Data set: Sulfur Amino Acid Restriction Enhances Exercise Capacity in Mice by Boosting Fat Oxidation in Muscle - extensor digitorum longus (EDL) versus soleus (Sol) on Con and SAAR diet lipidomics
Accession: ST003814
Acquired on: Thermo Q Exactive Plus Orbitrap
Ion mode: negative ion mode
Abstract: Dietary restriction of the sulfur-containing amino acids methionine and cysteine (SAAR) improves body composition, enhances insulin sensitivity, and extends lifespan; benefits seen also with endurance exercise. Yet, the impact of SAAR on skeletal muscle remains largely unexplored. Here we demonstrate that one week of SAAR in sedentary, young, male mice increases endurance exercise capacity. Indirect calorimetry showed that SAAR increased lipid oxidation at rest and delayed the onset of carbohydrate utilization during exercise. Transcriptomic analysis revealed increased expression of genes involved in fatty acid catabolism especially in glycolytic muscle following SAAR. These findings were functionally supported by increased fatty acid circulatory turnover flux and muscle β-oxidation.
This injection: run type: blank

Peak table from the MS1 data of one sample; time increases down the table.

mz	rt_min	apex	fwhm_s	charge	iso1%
297.135	12.11	2.4e4	179	-	-
760.310	12.11	2.3e4	10	-	-
724.666	12.11	2.1e4	34	-	-
304.935	12.11	1.2e4	6	-	-
383.190	12.14	5.6e4	13	-	-
963.907	12.14	5.6e4	8	1	55
504.117	12.14	5.4e4	11	-	-
423.224	12.14	5.3e4	13	-	-
609.546	12.14	5.1e4	24	-	-
671.521	12.14	4.8e4	7	-	-
418.901	12.14	4.4e4	211	-	-
459.227	12.14	4.3e4	10	-	-
221.889	12.14	4.2e4	6	-	-
457.229	12.14	3.7e4	7	-	-
299.186	12.14	3.7e4	51	-	-
219.892	12.14	3.6e4	10	-	-
505.229	12.14	3.5e4	11	-	-
225.025	12.14	3.4e4	7	-	-
423.348	12.14	3.2e4	8	-	-
269.140	12.14	3.1e4	116	-	-
243.087	12.14	2.9e4	52	-	-
659.453	12.14	2.9e4	7	-	-
506.114	12.14	2.8e4	11	-	-
459.144	12.14	2.8e4	8	-	-
225.150	12.14	2.7e4	105	-	-
441.252	12.14	2.7e4	24	-	-
863.596	12.14	2.7e4	33	-	-
215.165	12.14	2.6e4	17	-	-
301.166	12.14	2.5e4	27	-	-
815.604	12.14	2.4e4	21	-	-
327.145	12.14	2.4e4	49	-	-
565.520	12.16	5.6e4	13	1	45
611.277	12.16	3.5e4	11	-	-
461.145	12.16	3.5e4	11	-	-
224.028	12.16	3.4e4	10	-	-
539.504	12.16	3.2e4	7	-	-
379.083	12.16	3.0e4	18	-	-
581.515	12.16	3.0e4	18	-	-
297.047	12.16	2.9e4	8	-	-
292.891	12.16	2.6e4	23	-	-
458.145	12.16	2.5e4	6	-	-
561.488	12.16	2.4e4	8	-	-
579.536	12.18	2.4e4	13	-	-
341.206	12.18	2.3e4	51	-	-
431.228	12.18	2.3e4	53	-	-
351.252	12.18	2.3e4	13	-	-
341.161	12.18	2.1e4	169	-	-
628.516	12.18	2.0e4	10	-	-
223.020	12.18	1.9e4	23	-	-
654.302	12.21	4.8e4	11	1	43
341.924	12.21	2.6e4	67	-	-
327.190	12.21	2.2e4	163	-	-
253.108	12.21	2.1e4	23	-	-
333.280	12.23	3.0e4	10	-	-
242.873	12.23	2.1e4	42	-	-
338.862	12.23	2.0e4	21	-	-
423.384	12.23	1.9e4	39	-	-
679.630	12.23	1.9e4	9	-	-
255.361	12.25	3.5e4	23	-	-
204.904	12.25	3.1e4	63	-	-
283.155	12.25	2.3e4	106	-	-
763.268	12.25	2.1e4	21	-	-
357.156	12.25	2.0e4	167	-	-
289.993	12.25	1.8e4	18	-	-
440.949	12.25	1.6e4	7	-	-
761.391	12.25	1.4e4	9	-	-
621.372	12.28	5.7e4	10	1	49
681.393	12.28	2.6e4	9	-	-
455.165	12.28	1.9e4	7	-	-
704.963	12.28	1.9e4	10	-	-
276.932	12.28	1.9e4	11	-	-
681.617	12.30	3.1e4	9	-	-
389.182	12.30	2.2e4	122	-	-
495.442	12.30	2.1e4	36	-	-
299.866	12.30	2.1e4	67	-	-
307.158	12.30	1.6e4	23	-	-
553.484	12.30	1.5e4	10	-	-
421.188	12.30	1.2e4	14	-	-
701.334	12.33	2.2e4	27	-	-
719.344	12.33	1.8e4	9	-	-
289.129	12.33	1.6e4	17	-	-
238.870	12.35	3.5e4	71	-	-
342.921	12.35	1.8e4	14	-	-
512.289	12.35	1.8e4	21	-	-
317.124	12.35	1.5e4	10	-	-
401.302	12.35	1.4e4	14	-	-
939.849	12.37	5.6e4	10	1	55
921.735	12.37	3.1e4	11	-	-
331.140	12.37	2.2e4	33	-	-
384.943	12.37	2.0e4	60	-	-
759.967	12.37	1.8e4	24	-	-
663.969	12.37	1.6e4	13	-	-
655.574	12.40	5.3e4	9	-	-
981.770	12.40	4.4e4	13	1	82
911.818	12.40	3.2e4	10	1	61
995.785	12.40	3.2e4	13	1	63
600.485	12.40	3.1e4	11	-	-
953.738	12.40	2.4e4	9	-	-
954.741	12.40	2.4e4	9	-	-
773.515	12.40	2.0e4	10	-	-
